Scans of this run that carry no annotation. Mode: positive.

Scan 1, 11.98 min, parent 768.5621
123.1157; 11
146.9798; 18
164.0054; 16
184.0719; 100
185.0791; 12
186.0798; 10
195.0025; 27
341.3035; 30
381.1518; 9
395.3250; 9
478.3257; 11
563.5424; 14
619.5319; 8
627.5295; 40
628.5435; 16
629.5508; 39
630.5228; 10
631.5526; 16
709.5057; 23
710.4965; 9
711.5099; 12
768.5677; 15

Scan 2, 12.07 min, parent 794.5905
124.9960; 7
146.9821; 20
149.1321; 6
184.0733; 100
185.0729; 9
186.0756; 10
502.3340; 6
605.5441; 16
606.5534; 20
607.5548; 12
611.4750; 12
655.5406; 6
655.5654; 8
655.6146; 6
656.5547; 8
735.5096; 9
737.4838; 10
737.5286; 6
791.5838; 6
791.6460; 7
792.5733; 7
794.5912; 20

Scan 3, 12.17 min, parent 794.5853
146.9808; 22
184.0714; 100
184.1083; 8
185.0757; 13
186.0742; 10
265.2531; 7
341.3043; 6
589.5477; 8
605.5455; 9
606.5485; 31
607.5644; 9
611.4532; 11
611.4873; 11
613.5024; 10
614.4941; 7
651.5332; 11
655.5616; 8
735.5263; 28
736.5390; 13
737.5074; 6
792.5874; 7
794.5857; 23

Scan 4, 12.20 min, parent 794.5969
146.9783; 14
184.0728; 100
185.0763; 8
186.0786; 11
265.2435; 6
341.2991; 7
589.5490; 8
591.5431; 7
605.5552; 11
606.5499; 27
607.5557; 13
612.5152; 6
651.5370; 7
652.5290; 6
653.5391; 6
655.5633; 7
655.5781; 7
735.5111; 10
736.5319; 14
737.4990; 7
792.5740; 6
794.6033; 18

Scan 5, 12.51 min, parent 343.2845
93.0679; 4
96.0790; 6
98.9850; 8
119.0859; 4
121.0990; 5
124.9999; 27
126.0010; 4
137.1341; 4
149.1345; 5
167.0751; 5
184.0730; 100
185.0762; 4
186.0725; 4
194.1923; 5
221.1434; 4
246.0594; 6
256.2583; 8
262.2613; 4
264.2668; 52
265.2698; 20
328.2086; 5
341.2692; 4

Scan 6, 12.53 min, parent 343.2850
95.0871; 8
96.0847; 10
98.9876; 18
104.1000; 8
105.0382; 7
107.0879; 8
108.0767; 9
110.0950; 7
125.0000; 34
149.1054; 9
161.1022; 11
166.0579; 14
184.0714; 100
185.0765; 24
186.0861; 7
205.1508; 8
252.8396; 9
256.3071; 8
257.2671; 9
264.2676; 79
265.2731; 13
279.0828; 7

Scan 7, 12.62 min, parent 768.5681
124.9976; 7
146.9801; 19
184.0726; 100
185.0772; 11
267.2701; 6
341.3038; 23
563.5186; 6
564.5416; 6
586.5253; 6
625.5100; 7
626.5172; 6
627.5292; 35
628.5345; 26
629.5482; 16
631.5524; 9
666.4876; 10
707.4888; 6
709.5084; 9
710.5008; 12
726.5553; 6
766.5234; 10
768.5745; 13

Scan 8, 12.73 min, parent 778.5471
121.1012; 2
125.0032; 2
146.9800; 14
184.0724; 100
185.0754; 4
389.3123; 2
465.2331; 2
575.5048; 5
576.5215; 2
577.5194; 2
597.4812; 10
598.4979; 3
599.5019; 6
637.5538; 4
638.5580; 2
639.5596; 4
641.5792; 4
717.4507; 2
721.4822; 10
722.5341; 2
723.4930; 3
776.5330; 2

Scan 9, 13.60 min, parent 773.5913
124.9996; 3
133.1021; 2
183.1149; 1
184.0726; 100
185.0760; 7
227.1837; 1
268.2707; 1
332.2796; 1
341.3017; 3
342.3095; 2
343.3114; 3
385.2723; 15
386.2743; 3
387.2852; 2
392.2919; 3
627.5345; 2
628.5358; 6
629.5394; 12
630.5437; 4
631.5558; 2
635.5335; 2
773.5867; 4

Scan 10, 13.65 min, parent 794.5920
124.9992; 4
131.0845; 3
146.9796; 2
184.0727; 100
185.0763; 8
186.0762; 2
267.2651; 2
341.2974; 2
356.3001; 2
367.3170; 2
605.5407; 2
611.4927; 2
650.5175; 2
651.5327; 19
652.5366; 9
653.5453; 15
654.5533; 6
655.5602; 5
656.5799; 2
735.4838; 2
792.5609; 3
794.6025; 7

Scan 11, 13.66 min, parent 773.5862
93.0719; 2
121.1000; 2
125.0005; 4
147.1163; 2
164.0052; 2
184.0732; 100
185.0764; 9
268.2743; 1
307.2944; 2
341.3050; 2
343.3071; 1
385.2702; 19
386.2757; 4
392.2934; 4
627.5317; 2
628.5311; 5
629.5433; 12
630.5483; 6
631.5530; 3
632.6029; 2
635.5421; 3
773.5809; 3

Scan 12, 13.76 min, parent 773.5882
91.0571; 2
124.9988; 5
135.1154; 3
163.1453; 3
173.1323; 2
184.0728; 100
185.0773; 8
341.3071; 2
342.3059; 3
385.2712; 13
386.2765; 3
392.2899; 2
628.5384; 3
629.5475; 30
630.5518; 21
631.5533; 10
631.5965; 4
635.5297; 2
731.4965; 3
732.4919; 4
770.5807; 3
773.5828; 3

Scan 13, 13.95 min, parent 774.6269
107.0878; 4
123.1207; 4
164.0081; 10
184.0728; 100
185.0775; 10
294.3150; 5
305.2821; 4
322.2112; 3
385.2713; 16
386.2676; 4
387.2835; 9
389.3091; 3
392.2922; 9
424.1636; 3
629.5365; 5
630.5494; 16
630.6277; 3
631.5572; 13
633.5732; 5
637.5525; 4
650.5237; 3
772.6022; 5

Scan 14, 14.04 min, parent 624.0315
289.9427; 2
290.9305; 1
291.9388; 2
311.9491; 2
331.9496; 3
333.9495; 2
351.9584; 2
353.9525; 1
393.9701; 5
411.9830; 2
413.9776; 2
415.9736; 4
455.9845; 3
475.9926; 4
477.9885; 6
478.9771; 2
540.0052; 15
541.0080; 3
558.0156; 5
621.9282; 2
622.0289; 100
624.0337; 4

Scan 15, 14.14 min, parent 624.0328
168.0005; 1
227.9999; 1
289.9433; 1
331.9521; 2
351.9659; 1
352.9440; 1
393.9699; 2
411.9731; 2
413.9738; 1
415.9691; 2
455.9874; 2
475.9926; 4
477.9869; 5
478.9817; 1
540.0071; 11
541.0052; 3
558.0192; 4
559.0261; 1
622.0291; 100
624.0363; 3

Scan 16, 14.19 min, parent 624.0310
289.9449; 2
291.9328; 1
329.9561; 2
331.9566; 3
333.9489; 1
351.9578; 2
391.9723; 1
393.9678; 4
413.9757; 3
415.9699; 3
455.9904; 4
457.9760; 1
475.9917; 4
477.9891; 7
478.9819; 2
496.0034; 2
540.0054; 15
541.0085; 4
558.0160; 5
559.0148; 2
622.0287; 100
624.0374; 2

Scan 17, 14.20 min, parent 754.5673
107.0879; 11
123.1202; 11
125.0044; 14
129.0712; 17
146.9818; 16
184.0740; 100
294.3116; 17
307.2971; 15
332.3066; 13
361.2732; 27
371.2470; 11
389.3089; 13
392.2946; 12
442.8849; 13
450.2913; 11
573.4875; 13
611.5336; 12
613.5555; 30
614.5455; 25
617.5416; 11
617.5903; 16
696.4778; 13

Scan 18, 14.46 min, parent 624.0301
248.9818; 1
274.9386; 1
331.9544; 3
333.9480; 2
351.9571; 2
352.9401; 1
353.9531; 1
371.9655; 1
373.9612; 1
393.9701; 6
395.9777; 1
413.9772; 2
415.9713; 5
455.9846; 3
475.9964; 4
477.9897; 5
478.9852; 2
540.0063; 15
541.0081; 2
558.0143; 5
622.0291; 100
624.0320; 3

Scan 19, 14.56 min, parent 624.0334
247.9248; 1
281.2745; 2
289.9440; 4
291.9371; 1
331.9553; 2
351.9571; 2
373.9742; 1
393.9706; 3
394.9694; 1
395.9664; 2
413.9770; 2
415.9755; 3
416.9583; 1
455.9876; 3
457.9777; 2
475.9976; 4
477.9882; 6
540.0041; 12
541.0070; 3
558.0110; 6
622.0278; 100
624.0326; 3

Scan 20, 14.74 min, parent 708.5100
383.1360; 9
389.2576; 6
409.0859; 6
439.2046; 32
439.2591; 7
440.2044; 9
494.2664; 7
495.2639; 100
496.2702; 34
497.2910; 9
551.3240; 91
551.4742; 6
552.3321; 54
599.3309; 6
607.2094; 6
607.3906; 77
608.3907; 48
609.4026; 15
643.5376; 10
663.4514; 88
664.4529; 38
665.4563; 13

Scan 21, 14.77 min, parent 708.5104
314.2731; 3
383.1332; 5
439.2018; 24
440.2041; 4
441.2069; 5
476.0135; 3
495.2656; 91
496.2728; 32
497.2658; 7
550.2946; 3
551.3276; 99
552.3314; 43
553.3329; 8
606.9700; 4
607.3891; 100
608.3923; 43
609.3989; 9
647.4471; 4
663.4504; 63
664.4533; 30
665.4544; 13
666.4493; 3

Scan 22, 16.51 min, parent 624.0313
125.9876; 1
331.9518; 1
353.9555; 1
393.9702; 4
395.9625; 1
413.9778; 2
415.9697; 2
455.9877; 2
457.9824; 1
475.9926; 3
477.9886; 5
540.0053; 13
541.0102; 2
558.0161; 5
622.0290; 100
624.0325; 3

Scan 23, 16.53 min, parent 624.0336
289.9423; 1
331.9497; 2
333.9477; 1
349.9656; 1
351.9603; 2
393.9695; 3
413.9738; 2
415.9724; 3
455.9859; 4
457.9847; 1
475.9915; 3
477.9886; 6
478.9772; 1
540.0052; 13
541.0129; 2
558.0168; 6
622.0285; 100
624.0286; 3

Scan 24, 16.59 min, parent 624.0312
289.9450; 1
291.9385; 1
331.9539; 2
351.9595; 1
393.9695; 3
413.9757; 3
415.9735; 2
455.9861; 3
475.9904; 4
477.9874; 5
540.0056; 14
541.0074; 3
558.0143; 4
622.0286; 100
624.0308; 2

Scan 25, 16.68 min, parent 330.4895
128.8710; 16
144.8691; 11
156.8655; 27
172.8592; 52
175.8990; 10
190.8712; 100
191.8705; 26
200.8650; 30
201.8657; 27
202.8729; 13
203.9039; 14
208.8829; 65
218.8746; 15
226.8930; 24
230.8817; 14
232.0081; 13
236.8798; 11
246.8627; 30
248.8612; 13
264.8712; 26
282.8788; 13
284.8753; 13

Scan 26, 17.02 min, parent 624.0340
289.9436; 1
331.9546; 2
351.9598; 1
393.9707; 3
413.9756; 2
415.9712; 2
455.9866; 3
457.9832; 1
475.9933; 3
477.9879; 6
540.0043; 12
541.0056; 3
558.0130; 4
622.0287; 100
624.0328; 3

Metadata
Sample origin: Mus musculus
Instrument: maXis
Study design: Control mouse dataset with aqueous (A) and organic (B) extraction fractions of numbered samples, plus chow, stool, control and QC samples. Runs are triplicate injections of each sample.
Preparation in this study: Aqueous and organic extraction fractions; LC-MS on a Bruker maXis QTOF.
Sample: extract: aqueous
Title: Mouse dataset
Keywords: Mouse
Repository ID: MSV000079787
